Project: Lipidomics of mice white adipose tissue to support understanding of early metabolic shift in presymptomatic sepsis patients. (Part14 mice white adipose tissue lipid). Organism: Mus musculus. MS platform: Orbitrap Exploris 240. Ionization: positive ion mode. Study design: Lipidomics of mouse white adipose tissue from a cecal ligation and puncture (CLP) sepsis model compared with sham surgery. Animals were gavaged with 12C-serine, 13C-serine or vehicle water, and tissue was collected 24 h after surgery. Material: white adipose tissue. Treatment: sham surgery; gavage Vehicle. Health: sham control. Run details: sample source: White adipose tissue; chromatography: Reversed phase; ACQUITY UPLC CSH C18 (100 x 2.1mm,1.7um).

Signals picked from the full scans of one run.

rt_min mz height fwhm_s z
14.48 1438.458 6.5e5 3 1
14.48 342.089 5.8e5 4 -
14.48 519.139 4.9e5 8 -
14.48 758.222 3.8e5 12 -
14.49 1383.394 9.6e5 4 1
14.49 776.232 9.5e5 78 -
14.49 851.252 7.2e5 17 1
14.49 1422.387 6.1e5 5 -
14.49 1084.305 5.1e5 4 1
14.49 240.096 4.8e5 13 -
14.50 1474.339 3.0e6 33 1
14.50 950.286 1.2e6 5 1
14.50 670.611 8.0e5 3 -
14.50 554.176 7.9e5 81 -
14.50 649.632 5.3e5 3 -
14.51 1100.213 1.8e6 4 1
14.51 1146.328 1.3e6 21 -
14.51 1194.257 4.6e5 4 -
14.51 1225.339 4.5e5 5 -
14.51 1119.352 4.3e5 5 -
14.52 1431.347 8.0e5 5 -
14.53 1040.245 3.4e6 3 1
14.53 1350.429 5.5e5 5 1
14.53 888.765 3.7e5 4 -
14.55 1234.363 2.2e6 3 1
14.55 1100.304 6.1e5 5 1
14.55 966.225 5.1e5 3 1
14.55 1301.363 4.7e5 4 -
14.55 1098.310 4.2e5 3 1
14.56 1262.391 1.7e6 3 1
14.56 1294.285 1.1e6 13 1
14.56 1289.189 5.7e5 5 -
14.57 1342.273 4.8e5 4 -
14.57 1344.273 4.3e5 5 -
14.58 592.676 6.7e6 4 1
14.58 1358.312 4.7e6 25 -
14.58 656.582 2.8e6 4 1
14.58 962.322 2.2e6 3 1
14.58 966.316 1.1e6 6 -
14.58 1370.280 9.7e5 4 1
14.58 712.644 8.1e5 5 -
14.58 1362.308 8.0e5 18 1
14.58 1428.350 6.4e5 9 -
14.58 1001.288 5.0e5 3 -
14.59 661.538 1.1e6 3 -
14.59 1297.285 8.6e5 11 1
14.59 1432.351 7.1e5 17 -
14.59 1274.253 6.0e5 10 -
14.59 1290.187 4.3e5 9 -
14.60 1211.294 4.0e6 5 1
14.60 1111.288 1.7e6 4 1
14.60 724.644 1.4e6 4 -
14.60 844.277 1.3e6 5 1
14.60 1236.326 9.0e5 5 -
14.60 1173.351 8.3e5 3 -
14.60 912.765 5.5e5 7 -
14.60 372.102 5.4e5 8 -
14.60 630.194 4.7e5 7 -
14.60 438.379 4.5e5 52 -
14.60 593.598 4.4e5 3 -
14.61 1230.413 5.0e6 4 1
14.61 687.554 2.9e6 4 1
14.61 738.660 2.2e6 4 1
14.61 355.070 1.8e6 4 -
14.61 703.528 1.7e6 4 1
14.61 299.062 1.7e6 5 1
14.61 1229.399 1.6e6 4 -
14.61 268.978 1.6e6 3 -
14.61 1215.385 1.5e6 3 -
14.61 359.028 1.3e6 4 -
14.61 1174.351 1.3e6 3 1
14.61 285.010 9.2e5 4 -
14.61 847.276 8.8e5 3 -
14.61 1477.342 8.5e5 31 -
14.61 297.098 7.8e5 3 -
14.61 297.598 7.5e5 3 -
14.61 1417.371 7.3e5 5 1
14.61 1423.274 6.9e5 21 -
14.61 297.348 6.9e5 3 -
14.61 429.089 6.8e5 5 -
14.61 227.450 5.5e5 9 -
14.61 818.279 4.7e5 8 -
14.62 1355.336 2.7e6 5 -
14.62 203.086 2.3e6 5 -
14.62 1412.375 1.7e6 14 -
14.62 1410.396 5.7e5 3 1
14.63 1356.322 3.9e6 8 1
14.63 713.569 2.9e6 4 1
14.63 764.676 2.0e6 5 1
14.63 1354.333 1.9e6 5 -
14.63 729.543 1.8e6 3 1
14.63 833.279 1.4e6 3 1
14.63 832.278 1.3e6 4 -
14.63 750.660 1.2e6 4 1
14.63 1460.318 4.3e5 11 -
14.64 1261.377 4.1e6 4 -
14.64 1260.377 3.1e6 3 -
14.64 1267.359 1.8e6 3 1
14.64 1041.245 1.4e6 5 -
14.64 1130.332 1.3e6 3 1
14.64 1040.247 1.1e6 5 -
14.64 1248.340 9.5e5 12 1
14.64 1235.327 8.1e5 5 -
14.65 734.630 2.7e6 6 1
14.65 1084.344 1.4e6 3 1
14.65 739.586 1.0e6 4 1
14.65 790.691 7.5e5 4 1
14.65 755.559 7.0e5 5 -
14.65 1380.421 6.4e5 6 1
14.65 1482.241 5.6e5 6 -
14.65 1237.327 4.8e5 3 -
14.66 1251.231 9.1e5 20 1
14.66 1250.233 6.8e5 11 -
14.68 1056.276 4.3e6 5 1
14.68 1433.376 4.0e5 4 -
14.69 1444.640 3.6e6 4 -
14.69 1446.637 2.2e6 4 -
14.69 1443.097 1.9e6 3 1
14.69 1407.363 1.6e6 3 1
14.69 1442.098 1.3e6 3 -
14.69 1446.094 1.1e6 3 -
14.69 636.629 9.7e5 4 1
14.69 361.225 6.6e5 3 -
14.69 1061.276 6.2e5 5 -
14.69 360.608 6.0e5 4 -
14.69 658.611 5.1e5 3 -
14.69 361.108 4.6e5 4 2
14.69 1042.334 3.9e5 12 -
14.69 281.051 3.9e5 6 -
14.69 1330.457 3.8e5 3 -
14.69 1018.369 3.8e5 5 -
14.70 1484.440 4.8e6 4 1
14.70 1443.219 4.2e6 4 1
14.70 1446.208 3.3e6 4 -
14.70 1442.168 3.2e6 4 1
14.70 1463.328 3.0e6 4 1
14.70 1483.423 1.2e6 5 -
14.70 1427.385 1.1e6 3 1
14.70 1469.429 8.9e5 4 -
14.70 1192.266 6.8e5 8 -
14.70 360.975 5.9e5 3 2
14.70 360.858 5.8e5 4 2
14.70 519.139 4.4e5 7 -
14.70 760.646 4.3e5 3 -
14.70 360.844 4.1e5 4 -
14.70 360.029 4.1e5 5 -
14.70 360.593 4.0e5 3 -
14.70 361.342 3.8e5 3 -
14.71 851.251 5.7e5 37 -
14.71 1331.456 5.2e5 3 1
14.71 1190.267 5.1e5 5 1
14.71 1456.415 4.3e5 5 1
14.71 446.121 4.1e5 6 -
14.72 879.744 6.8e5 5 2
14.72 463.131 4.3e5 64 -
14.73 1420.275 3.8e6 33 -
14.73 881.245 5.0e5 3 -
14.73 1252.331 4.2e5 7 -
14.74 1413.374 2.0e6 15 1
14.74 1399.348 4.0e5 4 -
14.75 1201.410 1.4e6 4 -
14.75 1200.409 1.1e6 3 -
14.76 1359.311 3.8e6 25 1
14.76 996.310 1.8e6 4 1
14.76 1202.409 1.7e6 3 1
14.76 1172.375 6.0e5 3 1
14.76 1186.383 4.9e5 3 1
14.76 1023.325 3.9e5 3 -
14.77 966.263 3.4e6 3 1
14.77 1064.427 9.8e5 4 1
14.77 526.432 4.5e5 11 -
14.77 1478.342 3.9e5 11 1
14.77 786.660 3.7e5 3 -
14.78 1417.278 5.8e6 36 1
14.78 1416.277 4.0e6 23 -
14.78 1421.275 2.2e6 23 1
14.78 1472.338 1.9e6 23 1
14.78 846.293 1.5e6 3 1
14.78 1220.344 1.0e6 20 -
14.78 1036.394 5.9e5 3 1
14.78 1076.306 4.4e5 12 -
14.78 1341.278 4.2e5 6 -
14.78 722.528 3.9e5 7 -
14.79 1476.341 1.6e6 29 -
14.79 1308.383 1.5e6 3 1
14.79 1040.245 1.2e6 4 -
14.79 684.651 1.0e6 3 1
14.79 670.634 7.5e5 3 -
14.79 1043.244 7.1e5 6 1
14.79 1427.445 5.9e5 4 1
14.79 1024.305 5.6e5 6 -
14.79 715.546 5.2e5 4 1
14.79 930.773 5.1e5 5 1
14.79 1424.446 4.3e5 4 -
14.79 708.512 3.9e5 7 -
14.81 663.533 3.7e6 4 1
14.81 1272.129 2.6e6 3 1
14.81 607.566 1.7e6 3 1
14.81 341.305 7.4e5 4 -
14.81 696.614 7.1e5 3 1
